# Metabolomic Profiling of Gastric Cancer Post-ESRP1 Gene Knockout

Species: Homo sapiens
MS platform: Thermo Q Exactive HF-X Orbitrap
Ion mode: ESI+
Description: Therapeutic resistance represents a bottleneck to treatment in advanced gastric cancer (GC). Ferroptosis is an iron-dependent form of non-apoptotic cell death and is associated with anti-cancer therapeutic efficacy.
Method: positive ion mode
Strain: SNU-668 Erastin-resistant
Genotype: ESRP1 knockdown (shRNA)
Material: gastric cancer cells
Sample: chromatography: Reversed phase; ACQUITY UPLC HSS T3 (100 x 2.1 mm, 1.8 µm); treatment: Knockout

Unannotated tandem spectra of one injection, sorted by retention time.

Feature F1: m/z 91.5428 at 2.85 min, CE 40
strong (>30%): 73.0473 65.0391
medium (5-30%): 82.0142 72.9375 71.0296 56.9654 74.0501 75.0265
weak (<5%): 61.0105

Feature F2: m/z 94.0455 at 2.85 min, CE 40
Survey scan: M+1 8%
strong (>30%): 71.0295 62.0243
medium (5-30%): 72.0283 82.0142
weak (<5%): 63.0229 80.0349

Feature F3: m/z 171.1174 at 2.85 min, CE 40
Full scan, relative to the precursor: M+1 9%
strong (>30%): 125.1121 87.9939 88.9904 106.0044
medium (5-30%): 107.0010 69.9835 70.9801 130.0172 129.0202 124.1059 86.9931 105.0036 68.9827 111.0099 148.0520 84.0115 149.0473 112.0060 83.0154 126.1150 171.1172 102.0220

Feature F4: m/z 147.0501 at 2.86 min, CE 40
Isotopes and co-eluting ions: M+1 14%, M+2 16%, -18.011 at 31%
strong (>30%): 86.9931 105.0035 91.0545 119.0680 68.9822 96.9752

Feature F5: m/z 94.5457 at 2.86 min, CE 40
strong (>30%): 71.0295 62.0243
medium (5-30%): 72.0283 82.0142 63.0230
weak (<5%): 80.0350 67.0548

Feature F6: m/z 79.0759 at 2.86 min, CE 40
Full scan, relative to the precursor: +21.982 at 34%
strong (>30%): 53.0391
medium (5-30%): 63.9981 53.0027 77.0392 56.9654 60.9871 61.0111 51.0235 53.9979 51.3222

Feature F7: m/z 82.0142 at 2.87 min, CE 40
strong (>30%): 71.0296 62.0243
medium (5-30%): 55.0548 82.0141

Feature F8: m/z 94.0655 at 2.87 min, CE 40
strong (>30%): 71.0296 62.0243
medium (5-30%): 72.0283 94.0654 82.0141 63.0230
weak (<5%): 80.0349

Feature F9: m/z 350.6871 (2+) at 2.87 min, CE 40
strong (>30%): 70.0655 244.1644 86.0966
medium (5-30%): 84.0810 344.1309 129.1024 120.0810 457.2075 130.0853 147.1129 84.0451 303.0524 245.1692 130.1053 72.0812 294.1521
weak (<5%): 226.1544

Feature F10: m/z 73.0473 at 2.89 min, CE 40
strong (>30%): 71.0295 73.0473 62.0243 55.0548
medium (5-30%): 61.0109 71.5302
weak (<5%): 56.0500 56.0583 62.9902 62.5251

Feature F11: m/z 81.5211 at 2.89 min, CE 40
strong (>30%): 71.0296 62.0243
medium (5-30%): 79.0546

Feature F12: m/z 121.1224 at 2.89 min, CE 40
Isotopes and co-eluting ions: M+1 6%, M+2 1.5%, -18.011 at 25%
strong (>30%): 104.0576 93.0698 65.0388 91.0546 107.0730 107.0273 80.0494
medium (5-30%): 79.0540 70.9818

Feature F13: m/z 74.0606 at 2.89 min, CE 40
strong (>30%): 74.0605 71.0296
medium (5-30%): 62.0244 71.5302 72.0280 57.0342
weak (<5%): 62.5251 56.0501 63.0233

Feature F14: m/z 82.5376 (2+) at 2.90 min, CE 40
strong (>30%): 71.0296 62.0243
medium (5-30%): 55.0548 71.5302 72.0283 100.0245 62.5250 63.0230

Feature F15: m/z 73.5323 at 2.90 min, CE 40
strong (>30%): 71.0295 62.0243
medium (5-30%): 55.0548 71.5300 72.0285 61.0108 56.0501 63.0232 62.5252
weak (<5%): 55.0184

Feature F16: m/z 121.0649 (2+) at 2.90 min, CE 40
strong (>30%): 121.0647 104.0577 93.0703
medium (5-30%): 65.0392 103.0543 94.0736 91.0546 199.4285 79.0546 159.3823 75.5242

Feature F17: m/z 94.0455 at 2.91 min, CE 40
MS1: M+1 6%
strong (>30%): 71.0296 62.0244
medium (5-30%): 72.0282 82.0143
weak (<5%): 63.0230

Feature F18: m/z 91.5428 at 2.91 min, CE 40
strong (>30%): 73.0472 65.0392
medium (5-30%): 82.0139 72.9372 56.9653 74.0475
weak (<5%): 71.0300 75.0266

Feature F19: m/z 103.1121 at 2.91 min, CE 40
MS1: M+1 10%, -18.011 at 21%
strong (>30%): 71.0296 62.0244 100.0245
medium (5-30%): 82.0142 95.0500 77.0394 84.9600 60.0818 58.0661 56.9655 53.0393
weak (<5%): 80.0358 65.8861

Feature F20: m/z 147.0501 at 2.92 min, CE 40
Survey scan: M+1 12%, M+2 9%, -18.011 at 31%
strong (>30%): 86.9927 105.0032 91.0544 119.0672 68.9819 105.0698

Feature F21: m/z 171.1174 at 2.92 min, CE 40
strong (>30%): 125.1121 87.9940 88.9904 106.0045 107.0010
medium (5-30%): 70.9800 129.0202 69.9835 130.0167 86.9932 124.1058 105.0033 68.9826 148.0517 111.0102 112.0061 126.1151 149.0472 83.0150 84.0119 101.0254 102.0217

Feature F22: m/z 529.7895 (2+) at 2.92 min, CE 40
strong (>30%): 86.0968 84.0449 147.0761 473.2464 130.0495 84.0811 529.7894 129.1023
medium (5-30%): 473.7495 258.1076 241.0828 102.0550 183.1486 521.2807 84.0555 276.1214 101.0702 230.1492 783.4536 129.0664 167.1174 520.7900

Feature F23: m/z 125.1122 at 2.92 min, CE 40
strong (>30%): 125.1123 84.9600
medium (5-30%): 106.0737 107.0795 102.0219 84.0118 108.0447
weak (<5%): 97.0953 102.9717 69.0345 105.0672 108.0849 81.0694

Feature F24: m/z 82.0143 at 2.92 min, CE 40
strong (>30%): 71.0296 62.0243
medium (5-30%): 82.0142 55.0548

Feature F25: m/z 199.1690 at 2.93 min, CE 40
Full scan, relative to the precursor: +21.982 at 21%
strong (>30%): 154.0415
medium (5-30%): 118.0651 119.0729

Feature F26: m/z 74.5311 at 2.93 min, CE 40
strong (>30%): 71.5302 72.0284 57.0342 63.0232 56.0501 62.5249
medium (5-30%): 56.9653 71.0295 58.0295

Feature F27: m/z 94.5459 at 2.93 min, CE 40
strong (>30%): 71.0296 62.0244
medium (5-30%): 72.0283 82.0142 63.0230
weak (<5%): 80.0347

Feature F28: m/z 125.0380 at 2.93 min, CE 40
strong (>30%): 84.9601
medium (5-30%): 106.0732 107.0792 102.0221 84.0120 98.1009 108.0438 97.0957 69.0341

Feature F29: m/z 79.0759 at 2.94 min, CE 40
strong (>30%): 53.0392 63.9981
medium (5-30%): 77.0394 53.0029 56.9652 60.9870 61.0114 67.9894 69.4792

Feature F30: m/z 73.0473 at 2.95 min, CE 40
strong (>30%): 71.0295 73.0472 62.0244
medium (5-30%): 55.0548 71.5301 61.0110 56.0501 62.5251
weak (<5%): 62.9903

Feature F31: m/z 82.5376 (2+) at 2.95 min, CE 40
strong (>30%): 71.0295 62.0243
medium (5-30%): 71.5302 55.0548 72.0282 100.0245 62.5249 63.0229

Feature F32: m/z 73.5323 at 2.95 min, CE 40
strong (>30%): 71.0296 62.0243
medium (5-30%): 55.0547 71.5302 61.0108 72.0281 56.0500 62.5250 57.0341
weak (<5%): 63.0231 62.9902

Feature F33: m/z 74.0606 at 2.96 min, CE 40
strong (>30%): 74.0604 71.0296
medium (5-30%): 62.0243 71.5301 72.0282
weak (<5%): 56.0501 62.5248 57.0341 63.0231

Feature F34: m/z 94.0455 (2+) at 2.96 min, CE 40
strong (>30%): 71.0295 62.0243
medium (5-30%): 71.5302 72.0282 100.0244 62.5250 82.0141
weak (<5%): 63.0229 80.0347

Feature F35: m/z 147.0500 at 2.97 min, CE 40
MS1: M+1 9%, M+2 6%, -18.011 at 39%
strong (>30%): 86.9932 105.0035 91.0548 135.8178 73.0430

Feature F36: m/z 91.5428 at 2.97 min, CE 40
strong (>30%): 73.0472 65.0391
medium (5-30%): 82.0141 71.0294 72.9373 56.9651 74.0480

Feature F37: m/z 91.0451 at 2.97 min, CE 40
strong (>30%): 73.0472 56.9653
medium (5-30%): 65.0390 82.0137 72.9375 71.0294 74.0476
weak (<5%): 70.0134 79.0183 62.0242

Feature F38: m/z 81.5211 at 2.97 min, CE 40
strong (>30%): 71.0295 62.0243
medium (5-30%): 79.0546

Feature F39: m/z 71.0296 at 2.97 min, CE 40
strong (>30%): 71.0296 55.0547 62.0241
medium (5-30%): 57.0580 53.0028

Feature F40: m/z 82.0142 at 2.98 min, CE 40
strong (>30%): 71.0296 62.0243
medium (5-30%): 82.0141 55.0548

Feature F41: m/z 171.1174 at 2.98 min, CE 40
strong (>30%): 125.1121 87.9940 88.9903 106.0045 107.0008 69.9834 70.9802
medium (5-30%): 129.0206 130.0170 86.9929 105.0034 124.1059 68.9827 111.0098 112.0057 84.0114 148.0519 83.0154 149.0481 102.0225 101.0248 126.1162

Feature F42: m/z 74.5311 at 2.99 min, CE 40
strong (>30%): 71.5303 72.0282 57.0341 56.0500 63.0233 62.5249
medium (5-30%): 56.9653 71.0295 58.0292 62.0247 56.7551 56.0582

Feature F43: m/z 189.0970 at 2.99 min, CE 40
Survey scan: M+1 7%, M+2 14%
strong (>30%): 86.9930 105.0034 68.9826 147.0511
medium (5-30%): 87.9940 106.0046 119.0679 69.9833 165.0602 148.0518 146.0607
weak (<5%): 145.0842 123.0137

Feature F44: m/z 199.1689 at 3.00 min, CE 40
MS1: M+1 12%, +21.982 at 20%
strong (>30%): 154.0415
medium (5-30%): 118.0651 119.0729

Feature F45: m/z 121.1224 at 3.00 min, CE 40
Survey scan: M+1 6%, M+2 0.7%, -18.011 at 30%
strong (>30%): 93.0704 104.0581 79.0545 91.0543 107.0730 65.0398 105.0692 95.0489 103.0551

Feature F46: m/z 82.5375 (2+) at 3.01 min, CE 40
strong (>30%): 71.0295 62.0243
medium (5-30%): 71.5302 55.0548 72.0281 100.0245 62.5250 63.0229

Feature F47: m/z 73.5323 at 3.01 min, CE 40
strong (>30%): 71.0295 62.0243
medium (5-30%): 55.0547 71.5303 61.0110 72.0283 56.0501
weak (<5%): 62.5250

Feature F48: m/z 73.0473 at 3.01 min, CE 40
strong (>30%): 71.0295 73.0472 62.0243
medium (5-30%): 55.0548 61.0110 71.5301
weak (<5%): 56.0501

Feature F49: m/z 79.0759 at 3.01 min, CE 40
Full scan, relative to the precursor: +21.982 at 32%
strong (>30%): 53.0391
medium (5-30%): 63.9983 53.0027 77.0390 56.9653 51.0240 61.0114 66.9690
weak (<5%): 56.9015

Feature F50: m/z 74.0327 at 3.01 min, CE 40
strong (>30%): 71.0295 62.0243
medium (5-30%): 71.5302 72.0281 57.0337 63.0231 56.0502 62.5251

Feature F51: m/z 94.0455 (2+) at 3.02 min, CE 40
strong (>30%): 71.0295 62.0243
medium (5-30%): 71.5302 72.0282 62.5249 100.0246 82.0142 63.0229

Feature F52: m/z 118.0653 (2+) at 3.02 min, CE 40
strong (>30%): 118.0654 91.0545
medium (5-30%): 72.0812 59.0735 58.0657

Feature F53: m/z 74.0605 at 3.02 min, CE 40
strong (>30%): 74.0604 71.0295
medium (5-30%): 62.0243 71.5300 72.0285
weak (<5%): 57.0341 56.0499 63.0232 62.5250

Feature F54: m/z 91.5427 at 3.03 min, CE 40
strong (>30%): 73.0472 65.0388
medium (5-30%): 82.0142 72.9374 71.0294 62.0242

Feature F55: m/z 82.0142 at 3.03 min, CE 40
strong (>30%): 71.0295 62.0243
medium (5-30%): 55.0548 82.0141

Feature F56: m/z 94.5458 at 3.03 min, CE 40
strong (>30%): 71.0295 62.0243
medium (5-30%): 72.0282 82.0142 63.0230

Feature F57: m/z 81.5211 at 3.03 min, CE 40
strong (>30%): 71.0295 62.0243
medium (5-30%): 79.0546

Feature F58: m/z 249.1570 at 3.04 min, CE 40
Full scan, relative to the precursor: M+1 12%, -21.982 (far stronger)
strong (>30%): 249.1552 161.0957
medium (5-30%): 118.0773 133.0641 150.0673 176.1187 160.1245 162.0982 117.0695 137.0451
weak (<5%): 191.0720 128.0189

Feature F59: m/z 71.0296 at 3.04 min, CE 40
strong (>30%): 71.0295 55.0548 62.0242
medium (5-30%): 57.0578 53.0026 63.0233

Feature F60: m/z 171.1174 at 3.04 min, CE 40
strong (>30%): 125.1121 87.9939 88.9904 106.0043 107.0009 69.9833 70.9801 129.0204 130.0164
medium (5-30%): 86.9930 105.0034 68.9825 148.0513 124.1057 112.0064 83.0151 111.0103 149.0472 102.0220 84.0116 101.0257 128.0190

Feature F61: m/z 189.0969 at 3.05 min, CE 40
strong (>30%): 86.9930 105.0034 68.9826 147.0474
medium (5-30%): 87.9938 106.0045 165.0623 69.9834 123.0135
weak (<5%): 148.0514 119.0684 129.0404

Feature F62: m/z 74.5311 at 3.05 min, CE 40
strong (>30%): 71.5303 72.0283 57.0342 63.0232 56.0500 62.5250
medium (5-30%): 56.9654 71.0291 58.0296

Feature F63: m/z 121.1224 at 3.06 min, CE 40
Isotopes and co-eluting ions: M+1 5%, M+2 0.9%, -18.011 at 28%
strong (>30%): 104.0569 65.0388 93.0701 91.0545 107.0726 98.0219 111.0437
medium (5-30%): 79.0546
